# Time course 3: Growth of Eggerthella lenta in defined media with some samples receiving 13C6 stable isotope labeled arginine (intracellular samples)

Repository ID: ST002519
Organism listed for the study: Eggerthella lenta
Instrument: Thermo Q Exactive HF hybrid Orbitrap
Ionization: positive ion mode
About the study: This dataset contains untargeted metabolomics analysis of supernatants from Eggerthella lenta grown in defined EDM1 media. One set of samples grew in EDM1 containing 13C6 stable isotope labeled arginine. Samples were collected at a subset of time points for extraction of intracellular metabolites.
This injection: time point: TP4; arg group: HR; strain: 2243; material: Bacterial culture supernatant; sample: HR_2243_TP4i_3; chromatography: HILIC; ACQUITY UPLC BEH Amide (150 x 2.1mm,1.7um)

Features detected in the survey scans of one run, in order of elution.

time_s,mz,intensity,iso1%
592,104.071,1.6e5,-
592,197.168,1.1e5,-
592,193.930,9.2e4,-
592,196.153,7.4e4,-
592,139.050,6.4e4,-
592,106.050,6.1e4,-
592,183.989,4.5e4,-
593,609.093,7.4e4,-
594,263.013,6.0e5,-
594,137.111,3.6e5,-
594,181.120,2.8e5,-
594,244.041,2.1e5,-
594,175.119,1.8e5,-
594,60.257,1.5e5,-
594,60.258,1.1e5,-
594,157.080,1.1e5,-
594,481.056,9.6e4,-
594,198.196,6.9e4,-
594,294.951,6.8e4,-
594,265.009,5.7e4,-
594,214.129,5.3e4,-
594,200.164,4.6e4,-
595,95.049,3.9e5,-
595,114.092,3.5e5,-
595,134.081,3.1e5,6
595,165.097,2.8e5,-
595,164.094,1.1e5,-
595,157.061,5.8e4,-
595,176.104,4.9e4,-
595,140.996,1.1e5,-
596,70.065,2.7e5,-
596,196.184,6.8e4,-
596,224.060,4.9e4,-
597,60.045,3.8e5,-
597,61.040,2.3e5,-
597,234.948,6.5e4,-
597,196.153,6.0e4,-
597,78.042,5.6e4,-
597,195.123,4.3e4,-
597,214.112,3.2e5,-
597,198.177,2.3e5,-
597,97.969,1.6e5,-
597,196.190,5.2e4,-
597,213.973,5.1e4,-
597,220.171,4.7e4,-
598,77.037,6.8e4,-
598,291.898,4.8e4,-
599,142.939,8.8e4,-
599,121.088,5.0e5,-
599,198.181,1.8e5,-
599,214.051,9.5e4,-
599,196.153,6.8e4,-
599,228.232,4.8e4,-
600,214.147,3.7e5,-
600,214.978,9.3e4,-
600,159.121,6.4e4,-
601,198.177,2.1e5,-
602,88.076,2.0e5,-
602,214.211,4.8e4,-
602,214.047,7.6e4,-
602,158.021,5.6e4,-
603,90.055,5.1e5,-
603,87.092,1.4e5,-
603,121.088,5.3e5,-
603,113.964,1.3e5,-
603,291.907,1.2e5,-
605,214.057,9.3e4,-
606,60.045,3.4e5,-
606,313.016,1.7e5,14
606,196.156,8.6e4,-
606,132.105,6.4e4,-
606,215.078,5.0e4,-
607,115.087,6.7e5,-
607,198.177,2.6e5,-
607,214.204,6.0e4,-
607,236.957,4.5e4,-
607,214.978,9.9e4,-
607,214.210,6.7e4,-
608,118.069,4.4e4,-
609,198.177,2.9e5,-
609,196.162,2.8e5,12
609,86.060,2.3e5,-
609,196.159,2.3e5,14
609,61.040,2.1e5,-
609,214.972,2.0e5,-
609,213.213,1.8e5,-
609,214.126,1.1e5,-
609,215.081,9.4e4,-
609,121.966,9.3e4,-
609,181.988,5.1e4,-
610,214.149,3.5e5,12
610,151.036,1.6e5,17
610,110.009,1.6e5,-
610,87.092,1.4e5,-
610,142.948,1.4e5,-
610,128.019,7.8e4,-
610,494.813,7.7e4,-
610,60.056,6.6e4,-
610,159.027,5.9e4,-
610,105.045,2.2e5,-
610,196.120,6.8e4,-
610,196.219,6.5e4,-
610,196.153,5.9e4,-
610,206.067,4.3e4,-
612,120.066,3.1e5,-
612,198.181,2.0e5,-
612,216.081,1.4e5,-
612,197.169,8.4e4,-
612,348.858,7.2e4,-
612,209.092,5.7e4,-
612,231.111,1.6e5,-
612,196.222,6.3e4,-
614,214.067,2.9e5,-
614,84.960,1.4e5,-
614,370.840,5.5e4,-
614,196.151,4.6e4,-
614,132.108,4.5e4,-
614,90.055,6.5e5,5
614,60.045,3.8e5,-
614,88.076,2.3e5,-
614,234.956,9.1e4,-
615,106.050,5.7e4,-
615,195.123,5.1e4,-
615,215.035,5.1e4,-
615,272.863,4.7e4,-
616,214.043,4.7e4,-
618,61.040,1.9e5,-
618,90.055,6.1e5,-
618,214.032,3.9e5,-
618,74.060,2.1e5,-
618,110.009,1.1e5,-
618,218.153,4.9e4,-
619,70.065,2.4e5,-
619,84.960,1.9e5,-
620,60.045,4.0e5,-
620,214.145,3.9e5,-
620,158.024,1.8e5,-
620,118.069,5.3e4,-
620,261.918,5.0e4,-
621,88.076,2.5e5,-
621,61.040,2.2e5,-
621,197.168,9.2e4,-
621,214.131,8.0e4,-
622,95.049,5.2e5,-
622,214.070,3.6e5,-
622,198.177,2.5e5,-
622,86.060,2.4e5,-
622,105.070,1.6e5,-
622,214.203,6.7e4,-
622,220.892,6.5e4,-
622,196.152,6.0e4,-
622,214.047,5.6e4,-
622,540.332,5.3e4,61
623,215.081,1.1e5,-
623,214.150,3.1e5,-
623,121.088,1.7e5,-
623,200.074,6.1e4,-
623,518.319,4.6e4,-
624,70.065,2.3e5,-
624,74.060,2.0e5,-
624,231.130,6.6e4,-
625,196.180,1.7e5,-
625,106.050,5.0e4,-
625,84.960,6.6e5,-
625,95.049,4.7e5,-
625,214.036,2.4e5,-
625,196.220,7.2e4,-
625,195.123,5.6e4,-
625,275.935,5.0e4,-
625,343.212,4.7e4,-
626,61.040,2.0e5,-
626,231.103,1.0e5,-
626,204.919,5.2e4,-
628,214.209,5.4e4,-
628,215.150,4.5e4,-
629,158.019,6.6e4,-
629,90.055,5.5e5,-
629,61.040,2.2e5,-
629,198.174,4.7e4,-
630,214.146,3.6e5,-
630,213.208,1.1e5,-
630,215.077,4.8e4,-
631,214.977,1.0e5,-
631,177.958,8.9e4,-
631,119.086,6.8e4,-
631,214.057,1.1e5,-
631,106.050,6.1e4,-
631,214.204,5.7e4,-
631,206.067,5.1e4,-
632,196.180,1.7e5,-
632,271.917,7.7e4,-
633,216.076,6.1e4,-
633,105.045,2.2e5,-
633,61.040,2.2e5,-
633,216.073,5.9e4,-
633,126.990,5.3e4,-
633,209.092,5.1e4,-
633,218.153,4.9e4,-
633,214.139,4.8e4,-
633,323.889,4.4e4,-
